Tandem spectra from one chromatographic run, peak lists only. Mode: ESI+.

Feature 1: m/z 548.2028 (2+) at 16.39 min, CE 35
{281.1349 <0.13> 309.4200 <0.18> 310.5570 <0.15> 320.6708 <0.03> 340.1313 <0.77> 366.0364 <0.06> 383.2755 <0.05> 443.9517 <1.00> 450.0870 <0.05> 470.3008 <0.09> 503.0197 <0.05> 531.2170 <0.21> 538.8519 <0.05>}

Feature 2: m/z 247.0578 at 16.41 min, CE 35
{85.9525 <0.79> 114.1087 <0.03> 136.1682 <0.03> 156.1859 <0.04> 170.9812 <0.04> 185.7887 <0.07> 187.0672 <0.07> 192.9984 <0.04> 201.0929 <0.22> 209.9710 <0.04> 211.2298 <0.06> 216.8967 <0.05> 218.1608 <0.06> 229.0494 <1.00>}

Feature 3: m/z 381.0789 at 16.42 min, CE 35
{129.9775 <0.17> 200.9811 <0.71> 219.0319 <0.60> 246.9970 <0.09> 248.8983 <0.05> 264.9596 <0.06> 275.0935 <0.11> 290.9819 <0.17> 319.0775 <0.22> 321.0631 <0.06> 335.9689 <0.11> 337.0616 <0.09> 345.0479 <0.25> 363.1392 <1.00>}

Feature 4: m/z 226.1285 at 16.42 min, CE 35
{162.9335 <0.11> 180.0977 <0.03> 208.8277 <1.00>}

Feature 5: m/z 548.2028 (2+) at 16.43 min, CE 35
{254.4784 <0.06> 295.5479 <0.05> 313.2529 <0.13> 336.3638 <0.05> 340.0599 <0.77> 368.1542 <0.07> 406.7722 <0.08> 414.6819 <0.07> 428.7026 <0.17> 443.9205 <1.00> 460.0336 <0.08> 512.9437 <0.06> 530.0887 <0.22> 542.4916 <0.11>}

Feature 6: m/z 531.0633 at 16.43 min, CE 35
{248.9481 <0.02> 277.0328 <0.16> 288.9877 <0.02> 306.9211 <0.19> 351.1849 <0.02> 369.0844 <0.15> 397.0480 <1.00> 513.1733 <0.02>}

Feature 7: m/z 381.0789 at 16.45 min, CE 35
{130.0010 <0.11> 200.9906 <0.51> 219.0648 <0.39> 247.0587 <0.09> 251.2576 <0.03> 290.9932 <0.08> 319.0446 <0.18> 335.2158 <0.04> 336.1317 <0.06> 336.8890 <0.04> 345.0744 <0.20> 363.0284 <1.00>}

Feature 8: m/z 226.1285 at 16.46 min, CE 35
{162.9016 <0.09> 208.8074 <1.00>}

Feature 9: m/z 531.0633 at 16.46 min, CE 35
{277.0299 <0.17> 307.0458 <0.24> 337.1171 <0.03> 350.9887 <0.04> 369.0577 <0.15> 397.0117 <1.00> 513.2130 <0.02>}

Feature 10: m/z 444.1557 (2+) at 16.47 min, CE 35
{221.0615 <0.05> 236.9208 <0.04> 252.2720 <0.04> 309.1765 <0.04> 333.1857 <0.04> 340.1512 <1.00> 341.0086 <0.07> 380.1793 <0.09> 398.2632 <0.24> 399.2861 <0.20> 426.0518 <0.10> 426.7000 <0.05> 427.4495 <0.06> 471.5368 <0.05>}

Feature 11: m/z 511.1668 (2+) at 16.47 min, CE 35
{230.9495 <0.50> 240.1645 <0.39> 297.1204 <0.61> 303.2625 <0.56> 307.2575 <0.45> 376.2238 <0.67> 377.0394 <0.89> 384.6134 <0.89> 448.9812 <0.79> 466.9598 <0.72> 493.0979 <1.00>}

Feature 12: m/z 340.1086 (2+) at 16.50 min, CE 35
{144.9707 <0.11> 162.9173 <0.24> 192.0686 <0.03> 209.0031 <0.13> 213.0535 <0.15> 235.9424 <1.00> 294.0533 <0.05> 295.9906 <0.10> 312.4151 <0.03> 316.9832 <0.44> 322.2824 <0.03> 365.0750 <0.05> 425.0294 <0.37> 471.0948 <0.82>}

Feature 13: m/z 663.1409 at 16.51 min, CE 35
{347.3020 <0.02> 436.9528 <0.05> 455.0314 <1.00> 501.1110 <0.02> 616.5786 <0.03> 626.9581 <0.02> 640.0722 <0.03>}

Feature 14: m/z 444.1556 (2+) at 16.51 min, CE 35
{165.9228 <0.08> 176.1967 <0.07> 199.1823 <0.10> 219.1447 <0.06> 302.3811 <0.05> 327.3861 <0.06> 332.9565 <0.11> 340.0196 <1.00> 340.7238 <0.20> 371.7240 <0.05> 398.1642 <0.24> 399.1957 <0.18> 413.7263 <0.07> 426.3224 <0.09>}

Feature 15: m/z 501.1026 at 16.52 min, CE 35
{262.2083 <0.26> 278.9825 <0.26> 293.1074 <1.00> 297.7730 <0.28> 307.0214 <0.58> 309.3055 <0.30> 327.3420 <0.18> 353.1059 <0.20> 367.0612 <0.94> 371.4160 <0.24> 401.8470 <0.20> 447.3038 <0.24> 459.5534 <0.38> 483.1020 <0.92>}

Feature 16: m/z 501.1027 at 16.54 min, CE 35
{219.0318 <0.10> 292.9729 <0.35> 307.1807 <0.22> 308.0066 <0.12> 309.2789 <0.10> 366.9702 <1.00> 414.2855 <0.12> 420.2246 <0.19> 447.0415 <0.17> 452.9750 <0.17> 480.9156 <0.15> 483.4908 <0.16>}

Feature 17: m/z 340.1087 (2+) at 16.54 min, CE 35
{144.8845 <0.12> 162.8194 <0.28> 191.8984 <0.04> 208.9043 <0.15> 212.9653 <0.13> 235.9427 <1.00> 294.1371 <0.04> 295.9964 <0.13> 316.9572 <0.53> 322.2747 <0.06> 364.9803 <0.05> 424.5799 <0.06> 425.1913 <0.29> 471.1270 <0.82>}

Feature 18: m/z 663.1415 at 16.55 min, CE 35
{321.2642 <0.05> 363.0361 <0.06> 437.0266 <0.09> 440.8981 <0.06> 455.1235 <1.00> 492.1328 <0.04> 500.9104 <0.03> 529.2217 <0.03> 595.6725 <0.02> 626.7125 <0.03>}

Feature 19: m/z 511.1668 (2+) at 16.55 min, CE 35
{227.2523 <0.59> 227.9548 <0.76> 301.1838 <0.65> 318.9651 <0.53> 332.2459 <0.47> 361.1959 <0.59> 377.1481 <0.35> 383.4431 <0.53> 429.8510 <0.41> 446.8605 <0.53> 465.4003 <0.62> 466.4395 <0.64> 493.1521 <1.00>}

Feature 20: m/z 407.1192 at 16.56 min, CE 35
{214.9933 <0.08> 246.9195 <0.06> 268.0458 <0.06> 275.1642 <0.15> 286.8263 <0.05> 304.2584 <0.15> 305.1028 <0.04> 320.8489 <0.05> 327.8683 <0.10> 329.2578 <0.05> 345.2114 <0.05> 346.9116 <0.07> 363.1929 <0.16> 391.0663 <1.00>}

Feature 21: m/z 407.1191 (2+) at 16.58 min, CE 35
{183.0933 <0.03> 215.1823 <0.05> 221.0971 <0.04> 245.0182 <0.22> 252.9212 <0.05> 258.9891 <0.09> 302.8959 <1.00> 326.1713 <0.10> 360.5517 <0.06> 361.1730 <0.04> 362.3945 <0.04> 363.0858 <0.06> 388.0497 <0.05> 389.1287 <0.13>}

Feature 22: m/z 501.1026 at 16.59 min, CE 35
{201.0473 <0.16> 279.2162 <0.13> 293.0259 <0.37> 307.0448 <0.11> 336.2224 <0.12> 338.8523 <0.32> 352.8624 <0.17> 367.0487 <0.43> 371.1206 <0.20> 371.9523 <0.25> 385.4068 <0.17> 397.0417 <0.13> 455.2266 <0.19> 483.2079 <1.00>}

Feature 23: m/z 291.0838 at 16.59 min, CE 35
{146.1715 <0.02> 171.0311 <0.04> 185.0754 <0.02> 192.9173 <0.03> 216.9374 <0.04> 227.0558 <0.02> 228.9961 <0.22> 245.2207 <0.18> 254.9046 <0.17> 260.0053 <0.02> 272.3080 <0.10> 272.9906 <1.00>}

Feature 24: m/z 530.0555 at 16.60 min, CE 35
{279.1571 <0.18> 308.0812 <0.23> 321.1963 <0.29> 322.0737 <0.33> 338.1418 <0.15> 368.3516 <0.14> 396.1026 <1.00> 458.1409 <0.33> 467.9089 <0.39> 468.8665 <0.18> 501.5753 <0.20> 512.0177 <0.20>}

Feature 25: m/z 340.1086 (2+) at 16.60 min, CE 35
{144.8823 <0.12> 162.8812 <0.25> 208.8673 <0.12> 212.9696 <0.15> 235.9993 <1.00> 293.8286 <0.05> 295.8947 <0.10> 312.4853 <0.05> 316.9844 <0.47> 321.4254 <0.05> 322.1865 <0.06> 364.9832 <0.04> 425.0467 <0.37> 471.1389 <0.77>}

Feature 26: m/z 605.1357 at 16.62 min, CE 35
{397.1105 <1.00> 471.1873 <0.04>}

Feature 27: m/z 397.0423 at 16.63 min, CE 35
{248.9671 <0.40> 260.9134 <0.49> 263.0295 <0.58> 273.0107 <0.11> 281.0168 <0.38> 289.1071 <0.08> 306.8864 <1.00> 308.9855 <0.09> 333.1195 <0.04> 335.1273 <0.59> 351.0563 <0.56> 352.1307 <0.04> 361.0787 <0.10> 379.0858 <0.68>}

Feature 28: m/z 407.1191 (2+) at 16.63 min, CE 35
{215.3087 <0.04> 245.1565 <0.08> 303.0268 <1.00> 316.5109 <0.04> 319.1913 <0.05> 325.0576 <0.03> 326.0845 <0.10> 361.0081 <0.05> 363.1477 <0.06> 388.5275 <0.03> 389.1631 <0.14> 425.2404 <0.03> 442.9634 <0.13> 605.1288 <0.04>}

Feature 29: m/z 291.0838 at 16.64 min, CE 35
{192.9846 <0.02> 210.0719 <0.03> 215.2737 <0.10> 228.9537 <0.23> 231.0353 <0.05> 245.0821 <0.22> 246.9789 <0.06> 254.9859 <0.03> 262.8936 <0.04> 273.1320 <1.00> 281.8336 <0.04>}

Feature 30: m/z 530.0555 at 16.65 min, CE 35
{321.8953 <0.39> 335.7889 <0.36> 350.2803 <0.33> 367.7595 <0.28> 368.3797 <0.83> 377.0950 <0.34> 396.1921 <1.00> 488.0825 <0.37> 510.9468 <0.23> 512.5899 <0.60>}

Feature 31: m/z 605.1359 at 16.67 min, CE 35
{397.0591 <1.00> 471.0824 <0.05>}

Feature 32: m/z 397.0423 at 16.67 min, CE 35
{216.9918 <0.03> 248.9667 <0.48> 260.9869 <0.47> 262.9094 <0.60> 272.9612 <0.12> 280.9597 <0.43> 289.0742 <0.10> 306.9293 <1.00> 309.0024 <0.13> 332.9843 <0.04> 335.0348 <0.69> 351.1221 <0.53> 361.0575 <0.07> 379.1433 <0.67>}

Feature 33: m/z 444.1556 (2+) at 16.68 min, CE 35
{196.1507 <0.08> 269.3900 <0.11> 281.9780 <0.13> 308.1665 <0.09> 319.4796 <0.09> 340.1307 <0.57> 348.0896 <0.15> 380.3722 <0.13> 397.2881 <0.10> 398.2476 <1.00> 399.3747 <0.10> 407.8412 <0.13> 425.5221 <0.15> 426.4285 <0.56>}

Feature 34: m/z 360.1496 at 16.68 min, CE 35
{145.1910 <0.07> 179.9520 <0.03> 208.7936 <0.03> 254.1909 <0.03> 258.0588 <0.05> 272.1313 <0.03> 276.8394 <0.02> 284.8052 <0.02> 307.0846 <0.07> 314.9918 <0.02> 324.8110 <0.73> 341.3416 <1.00> 342.0798 <0.10> 342.7937 <0.51>}

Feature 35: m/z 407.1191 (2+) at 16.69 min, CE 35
{127.0280 <0.02> 244.9846 <0.06> 273.2437 <0.02> 302.9867 <1.00> 316.9540 <0.03> 326.0714 <0.11> 339.7103 <0.04> 363.2635 <0.03> 382.9844 <0.04> 388.1968 <0.03>}

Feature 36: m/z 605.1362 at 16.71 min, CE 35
{397.1503 <1.00> 471.2488 <0.04>}

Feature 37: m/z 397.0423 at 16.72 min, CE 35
{216.9756 <0.04> 249.0360 <0.38> 261.0186 <0.43> 262.9292 <0.57> 272.9247 <0.08> 280.8806 <0.41> 289.0602 <0.08> 306.9544 <1.00> 309.0250 <0.09> 333.0977 <0.04> 335.0524 <0.62> 351.0303 <0.48> 360.8464 <0.07> 379.0164 <0.74>}

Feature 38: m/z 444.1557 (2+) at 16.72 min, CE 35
{241.1387 <0.14> 257.3541 <0.13> 269.7979 <0.11> 271.1677 <0.16> 282.3733 <0.14> 302.0053 <0.18> 327.9524 <0.15> 340.1553 <0.12> 397.5197 <0.23> 398.2484 <1.00> 400.3235 <0.23> 408.4680 <0.12> 425.4510 <0.33> 753.1971 <0.21>}

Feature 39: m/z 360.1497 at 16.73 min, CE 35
{105.9513 <0.07> 198.1630 <0.06> 212.2126 <0.05> 256.0883 <0.05> 270.0882 <0.05> 272.2300 <0.06> 289.3011 <0.12> 297.7164 <0.07> 306.7554 <0.16> 313.3260 <0.04> 324.1417 <0.31> 325.0207 <1.00> 342.2238 <0.16> 342.8975 <0.94>}

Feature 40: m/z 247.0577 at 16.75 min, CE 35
{85.9462 <0.60> 99.0793 <0.03> 114.9965 <0.04> 129.9672 <0.03> 153.0514 <0.03> 160.9141 <0.03> 168.9988 <0.03> 172.9976 <0.03> 177.1080 <0.04> 190.0857 <0.04> 191.0189 <0.04> 200.9288 <0.25> 229.1000 <1.00> 232.1734 <0.05>}

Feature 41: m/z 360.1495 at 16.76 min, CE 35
{105.9241 <0.06> 180.1652 <0.06> 252.0215 <0.07> 286.0890 <0.05> 288.8769 <0.15> 296.0065 <0.05> 300.1162 <0.07> 312.0771 <0.11> 315.3623 <0.27> 316.1439 <0.12> 323.7866 <0.05> 325.0321 <0.84> 333.1941 <0.08> 342.8178 <1.00>}

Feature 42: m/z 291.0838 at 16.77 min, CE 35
{147.1049 <0.02> 156.0173 <0.03> 179.1661 <0.02> 186.8782 <0.03> 192.8652 <0.10> 201.2014 <0.03> 203.2181 <0.02> 229.0909 <0.14> 230.9617 <0.05> 235.0585 <0.02> 245.1489 <0.14> 247.2316 <0.04> 254.9961 <0.07> 273.0395 <1.00>}

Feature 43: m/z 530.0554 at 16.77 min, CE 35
{276.0088 <1.00> 304.1907 <0.53> 308.1440 <0.47> 335.3760 <0.56> 368.1243 <0.66> 396.1454 <0.69> 398.3426 <0.32> 412.9596 <0.38> 426.1290 <1.00> 465.8747 <0.59> 468.9658 <0.56> 469.7507 <0.56> 470.3641 <0.60> 492.8885 <1.00>}

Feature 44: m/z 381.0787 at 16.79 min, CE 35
{130.0330 <0.05> 201.0047 <0.24> 219.0907 <0.26> 247.0952 <0.04> 251.0607 <0.03> 274.9774 <0.05> 290.7172 <0.11> 318.9929 <0.31> 321.0596 <0.04> 335.0454 <0.02> 336.1033 <0.05> 337.0146 <0.07> 345.0854 <0.23> 362.9871 <1.00>}

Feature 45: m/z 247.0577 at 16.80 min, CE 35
{86.0285 <0.43> 108.9882 <0.03> 133.9555 <0.06> 185.0979 <0.10> 186.9881 <0.04> 191.1343 <0.07> 200.0295 <0.05> 201.0841 <0.35> 202.0797 <0.07> 203.1402 <0.04> 205.2401 <0.04> 210.1713 <0.04> 228.0956 <0.21> 229.1115 <1.00>}

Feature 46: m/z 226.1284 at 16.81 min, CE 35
{162.8457 <0.11> 180.0319 <0.02> 208.2421 <0.17> 208.8936 <1.00>}

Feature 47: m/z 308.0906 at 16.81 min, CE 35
{143.9086 <0.02> 161.9395 <0.25> 178.9359 <1.00> 233.0862 <0.16> 290.0911 <0.07>}

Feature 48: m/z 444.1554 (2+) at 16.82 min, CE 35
{204.9188 <0.26> 236.1319 <0.28> 301.9427 <0.28> 312.2020 <0.22> 341.5088 <0.22> 379.4327 <0.21> 383.4411 <0.25> 392.4138 <0.19> 394.9774 <0.28> 398.1278 <1.00> 408.2536 <0.33> 416.4482 <0.19> 425.3778 <0.65> 426.6571 <0.86>}

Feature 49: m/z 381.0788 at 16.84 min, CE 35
{130.0146 <0.15> 200.9764 <0.33> 219.0599 <0.40> 247.0109 <0.04> 274.9302 <0.07> 291.0322 <0.20> 319.0842 <0.44> 321.0884 <0.05> 335.0370 <0.08> 336.1381 <0.06> 337.0573 <0.09> 345.0076 <0.24> 362.3981 <0.09> 363.1248 <1.00>}

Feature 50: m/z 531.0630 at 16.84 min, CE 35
{277.0439 <0.09> 306.9439 <0.11> 308.8583 <0.04> 336.7958 <0.07> 351.1266 <0.04> 369.1199 <0.13> 397.0386 <1.00>}

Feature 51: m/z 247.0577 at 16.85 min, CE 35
{83.9709 <0.06> 86.0146 <0.45> 156.1505 <0.05> 172.9714 <0.12> 187.1105 <0.09> 190.0091 <0.06> 201.0588 <0.54> 202.1439 <0.06> 211.0990 <0.07> 214.8822 <0.04> 217.1598 <0.05> 219.1310 <0.12> 228.2074 <0.22> 229.0343 <1.00>}

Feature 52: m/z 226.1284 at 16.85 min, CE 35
{162.8963 <0.11> 180.0311 <0.02> 208.9510 <1.00>}

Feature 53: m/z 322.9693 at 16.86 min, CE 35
{188.9621 <0.03> 193.0015 <0.03> 217.0212 <0.03> 232.9551 <0.38> 261.0228 <0.94> 263.0967 <0.05> 276.9095 <0.39> 277.9764 <0.18> 278.9932 <0.16> 286.9662 <0.32> 304.9077 <1.00>}

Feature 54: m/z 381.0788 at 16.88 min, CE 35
{130.0618 <0.07> 201.0257 <0.33> 219.0267 <0.28> 246.9910 <0.07> 251.0321 <0.03> 275.1080 <0.06> 290.9309 <0.13> 307.3332 <0.02> 319.0678 <0.24> 321.2212 <0.04> 336.0703 <0.03> 337.1643 <0.05> 345.0387 <0.15> 362.9957 <1.00>}

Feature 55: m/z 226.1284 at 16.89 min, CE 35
{162.8641 <0.09> 180.0382 <0.02> 208.2658 <0.22> 208.8873 <1.00>}

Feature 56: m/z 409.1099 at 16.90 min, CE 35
{203.8940 <0.11> 217.1899 <0.05> 246.9631 <0.06> 275.0066 <0.18> 304.2754 <0.06> 305.1370 <0.08> 318.9938 <0.08> 320.8912 <0.08> 349.0579 <0.04> 363.2207 <0.20> 373.1333 <0.05> 377.9237 <0.04> 390.9904 <1.00> 396.6920 <0.04>}

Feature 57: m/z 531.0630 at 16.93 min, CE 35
{277.0255 <0.13> 307.0232 <0.16> 309.0294 <0.05> 323.0275 <0.02> 336.8656 <0.09> 350.9795 <0.03> 369.1097 <0.13> 397.1113 <1.00>}

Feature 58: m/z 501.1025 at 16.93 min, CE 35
{293.2078 <0.48> 308.1470 <0.13> 319.2453 <0.13> 338.0414 <0.13> 353.3008 <0.19> 364.8529 <0.13> 367.1365 <1.00> 376.0851 <0.21> 396.1750 <0.16> 397.2451 <0.33> 403.4117 <0.13> 427.3902 <0.14> 454.8921 <0.11> 482.9527 <0.13>}

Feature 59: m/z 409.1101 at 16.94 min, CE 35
{201.2561 <0.03> 215.0273 <0.03> 247.0395 <0.05> 275.1392 <0.21> 306.3389 <0.03> 314.8273 <0.04> 319.0022 <0.09> 320.8547 <0.06> 344.7686 <0.10> 346.9010 <0.12> 348.9727 <0.08> 363.1392 <0.20> 376.1080 <0.04> 391.0138 <1.00>}

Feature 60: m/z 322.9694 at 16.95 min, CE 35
{175.9855 <0.02> 216.9656 <0.04> 232.9314 <0.31> 261.0347 <1.00> 263.0396 <0.04> 276.9586 <0.39> 277.9774 <0.13> 279.0053 <0.15> 287.0341 <0.28> 304.9529 <0.97>}

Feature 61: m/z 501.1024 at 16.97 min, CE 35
{202.9656 <0.12> 218.8899 <0.15> 293.0833 <0.37> 310.2281 <0.18> 367.0556 <1.00> 397.0894 <0.42> 425.3582 <0.19> 434.0050 <0.19> 455.0686 <0.14> 457.3485 <0.34> 481.0131 <0.15>}

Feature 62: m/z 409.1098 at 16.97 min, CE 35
{204.1772 <0.05> 247.0656 <0.04> 261.1577 <0.06> 264.9971 <0.03> 275.1398 <0.17> 296.9686 <0.03> 304.2356 <0.13> 305.0764 <0.08> 318.8503 <0.03> 321.0656 <0.07> 327.3597 <0.03> 345.0158 <0.06> 362.9294 <0.19> 391.1404 <1.00>}

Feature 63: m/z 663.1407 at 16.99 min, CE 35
{437.1093 <0.03> 455.1016 <1.00> 483.2123 <0.03> 487.0152 <0.06> 529.0346 <0.05> 617.2936 <0.03>}

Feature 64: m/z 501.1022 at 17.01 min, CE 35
{217.1138 <0.26> 245.1040 <0.22> 292.9836 <0.48> 301.9142 <0.26> 306.8907 <0.20> 320.9595 <0.15> 338.9864 <0.14> 367.0899 <1.00> 385.1754 <0.20> 396.7715 <0.54> 411.0686 <0.28> 456.8181 <0.65> 482.2605 <0.26> 483.4008 <0.19>}

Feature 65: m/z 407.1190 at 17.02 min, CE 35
{183.0493 <0.03> 199.0027 <0.05> 213.1376 <0.04> 245.0470 <0.07> 302.9001 <1.00> 303.7791 <0.03> 318.3462 <0.04> 325.7552 <0.08> 344.9719 <0.06> 361.1128 <0.04> 362.2541 <0.03> 363.0733 <0.03> 377.1172 <0.05> 389.3816 <0.05>}

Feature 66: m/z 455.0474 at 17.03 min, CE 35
{307.0534 <0.03> 319.0997 <0.02> 320.9732 <0.03> 349.1833 <0.11> 351.0800 <0.04> 393.0727 <0.09> 419.1362 <0.09> 437.1054 <1.00>}

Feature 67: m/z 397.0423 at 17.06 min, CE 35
{249.0039 <0.47> 261.0249 <0.47> 262.9859 <0.66> 273.0159 <0.11> 280.9451 <0.45> 289.0539 <0.10> 306.8709 <1.00> 308.9579 <0.14> 333.0256 <0.06> 335.0090 <0.68> 351.0972 <0.61> 360.9619 <0.07> 378.3159 <0.10> 379.0772 <0.83>}

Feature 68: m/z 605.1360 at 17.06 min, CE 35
{397.1488 <1.00> 471.2339 <0.05> 515.0448 <0.03> 564.2026 <0.02> 586.8369 <0.02>}

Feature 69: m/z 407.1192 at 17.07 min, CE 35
{245.1268 <0.11> 273.0117 <0.07> 302.8504 <1.00> 303.7838 <0.07> 316.9066 <0.14> 318.6654 <0.07> 326.1693 <0.12> 346.9479 <0.04> 353.1894 <0.07> 361.2661 <0.04> 363.0864 <0.11> 377.0167 <0.06> 388.2999 <0.07> 389.0696 <0.14>}

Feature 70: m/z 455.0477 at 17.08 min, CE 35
{307.0430 <0.03> 319.0934 <0.03> 321.0072 <0.03> 349.1612 <0.15> 351.0887 <0.03> 366.9249 <0.05> 393.0581 <0.06> 419.1123 <0.09> 437.0998 <1.00>}

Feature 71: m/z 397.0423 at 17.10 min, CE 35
{217.0479 <0.03> 249.0267 <0.50> 261.0183 <0.51> 262.8864 <0.62> 273.0162 <0.14> 280.9584 <0.45> 289.0857 <0.11> 307.0417 <1.00> 309.0212 <0.12> 332.9385 <0.03> 335.0866 <0.67> 351.0703 <0.54> 360.9534 <0.10> 378.9585 <0.90>}

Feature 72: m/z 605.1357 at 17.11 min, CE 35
{397.1440 <1.00> 471.1776 <0.07>}

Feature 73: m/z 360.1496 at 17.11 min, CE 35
{126.9222 <0.03> 163.1589 <0.02> 180.0513 <0.04> 270.9330 <0.04> 288.8983 <0.16> 298.1171 <0.06> 299.9668 <0.03> 314.3153 <0.05> 324.8208 <0.88> 342.9083 <1.00> 350.8418 <0.04>}

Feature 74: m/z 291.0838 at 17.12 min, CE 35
{127.9522 <0.04> 146.1371 <0.12> 175.0303 <0.04> 200.9430 <0.04> 229.0605 <0.18> 230.8802 <0.10> 245.0094 <0.33> 246.0497 <0.05> 248.9190 <0.04> 254.9743 <0.04> 259.0039 <0.04> 262.1651 <0.04> 272.0185 <0.20> 273.0299 <1.00>}

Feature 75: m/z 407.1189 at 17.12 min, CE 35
{198.9660 <0.13> 245.0894 <0.04> 271.0592 <0.05> 273.1137 <0.05> 291.1436 <0.04> 303.1563 <1.00> 305.0994 <0.03> 307.2817 <0.03> 316.9080 <0.08> 326.1123 <0.19> 346.9580 <0.04> 364.1993 <0.03> 388.2957 <0.05> 389.2818 <0.08>}

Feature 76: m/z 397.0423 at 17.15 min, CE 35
{216.9695 <0.03> 249.0267 <0.42> 261.0327 <0.46> 262.8839 <0.57> 273.0258 <0.08> 280.9070 <0.40> 288.9985 <0.06> 291.0159 <0.03> 306.8766 <1.00> 309.0641 <0.10> 335.1610 <0.63> 351.0806 <0.52> 360.7814 <0.06> 378.9702 <0.77>}

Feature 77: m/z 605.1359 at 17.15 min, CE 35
{276.9748 <0.03> 379.2157 <0.02> 397.1234 <1.00> 429.2354 <0.02> 471.3083 <0.04> 587.0465 <0.03>}

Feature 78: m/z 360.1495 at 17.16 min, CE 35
{144.8928 <0.04> 180.2137 <0.04> 180.9266 <0.04> 203.1397 <0.04> 243.2906 <0.05> 244.1802 <0.03> 245.1665 <0.05> 288.2848 <0.06> 289.0357 <0.26> 307.0535 <0.10> 314.2422 <0.07> 324.2431 <0.30> 324.9238 <1.00> 342.8080 <0.96>}

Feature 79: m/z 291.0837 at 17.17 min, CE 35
{130.1453 <0.03> 172.9736 <0.05> 174.9636 <0.07> 192.9580 <0.05> 210.0006 <0.02> 215.1139 <0.08> 229.0655 <0.15> 244.9928 <0.15> 249.2441 <0.05> 250.0221 <0.07> 254.9880 <0.05> 262.8896 <0.03> 272.9744 <1.00> 281.7960 <0.05>}

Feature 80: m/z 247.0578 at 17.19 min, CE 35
{83.8784 <0.09> 86.1013 <0.30> 156.1863 <0.12> 168.9700 <0.12> 176.8722 <0.06> 181.1734 <0.06> 184.9943 <0.07> 186.9449 <0.11> 191.1257 <0.11> 201.0138 <0.40> 205.0887 <0.06> 218.0760 <0.06> 228.2239 <0.34> 229.0979 <1.00>}

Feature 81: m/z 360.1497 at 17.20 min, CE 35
{127.0165 <0.05> 162.8911 <0.10> 248.1809 <0.05> 259.0262 <0.06> 298.0972 <0.06> 299.9950 <0.07> 302.3642 <0.06> 322.9818 <0.10> 324.8495 <1.00> 328.9977 <0.04> 337.1176 <0.04> 341.3855 <0.87> 342.2633 <0.40> 342.8945 <1.00>}

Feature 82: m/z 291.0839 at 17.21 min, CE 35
{127.8809 <0.07> 133.1362 <0.03> 146.1316 <0.05> 175.0272 <0.22> 184.9154 <0.06> 203.0183 <0.05> 213.0997 <0.04> 215.2102 <0.10> 229.0183 <0.06> 245.0325 <0.19> 247.0661 <0.07> 255.0589 <0.11> 263.0076 <0.05> 273.1031 <1.00>}

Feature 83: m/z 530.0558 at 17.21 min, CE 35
{260.1024 <0.51> 309.2088 <0.47> 395.0031 <1.00> 396.2026 <0.51> 413.2863 <0.29> 426.3240 <0.51> 444.3025 <0.24> 463.1141 <0.47> 474.5002 <0.47> 513.5194 <0.59>}

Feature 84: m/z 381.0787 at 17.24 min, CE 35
{130.0382 <0.12> 201.0114 <0.21> 218.9537 <0.30> 247.0936 <0.07> 264.9162 <0.04> 291.0753 <0.06> 313.7247 <0.04> 318.9171 <0.20> 321.0797 <0.08> 324.1904 <0.04> 336.2557 <0.04> 337.0947 <0.10> 345.1406 <0.15> 363.0024 <1.00>}

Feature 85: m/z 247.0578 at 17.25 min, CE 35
{85.9469 <0.13> 140.1151 <0.04> 153.0012 <0.04> 159.1334 <0.04> 160.9153 <0.04> 171.8262 <0.04> 172.9402 <0.06> 175.9893 <0.09> 183.0627 <0.09> 187.1302 <0.08> 201.0962 <0.22> 202.9022 <0.20> 229.1751 <1.00> 238.1343 <0.04>}

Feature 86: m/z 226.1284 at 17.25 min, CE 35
{162.9137 <0.10> 190.9947 <0.02> 208.9897 <1.00>}

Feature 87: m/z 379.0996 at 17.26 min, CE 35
{199.0575 <0.09> 230.9495 <0.28> 242.9988 <0.06> 247.1943 <0.09> 253.2614 <0.07> 274.8244 <0.29> 277.3011 <0.07> 288.9784 <0.28> 290.8571 <0.06> 301.0183 <0.09> 315.8108 <0.08> 319.0750 <0.18> 333.2090 <0.12> 361.1174 <1.00>}

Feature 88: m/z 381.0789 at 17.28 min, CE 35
{130.0587 <0.10> 200.9919 <0.27> 219.0303 <0.25> 246.9608 <0.11> 274.9809 <0.06> 291.0357 <0.18> 319.1187 <0.30> 321.0215 <0.06> 335.1942 <0.06> 336.3768 <0.06> 337.0460 <0.11> 345.0911 <0.17> 357.7432 <0.04> 363.1057 <1.00>}

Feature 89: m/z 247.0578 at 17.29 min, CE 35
{85.9730 <0.17> 118.0619 <0.04> 143.0639 <0.04> 163.0237 <0.04> 169.1069 <0.04> 173.0202 <0.05> 176.9309 <0.05> 185.2243 <0.06> 200.9897 <0.37> 205.0580 <0.05> 217.1397 <0.05> 218.9978 <0.04> 228.0909 <0.28> 229.1418 <1.00>}

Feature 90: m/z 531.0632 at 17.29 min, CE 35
{277.0795 <0.22> 306.9414 <0.15> 308.9999 <0.06> 336.7731 <0.08> 369.0391 <0.17> 397.0768 <1.00> 512.9224 <0.03>}

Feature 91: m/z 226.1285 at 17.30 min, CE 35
{162.8400 <0.11> 179.9775 <0.03> 190.8742 <0.04> 208.9912 <1.00>}

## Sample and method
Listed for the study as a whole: Petroselinum crispum, blank sample
Instrument: LTQ-FT (Thermo Fisher Scientific)
Sample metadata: treatment: cultivation shelf grown; organism: Petroselinum crispum; tissue: shoot
Data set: LC-MS analysis of parsley
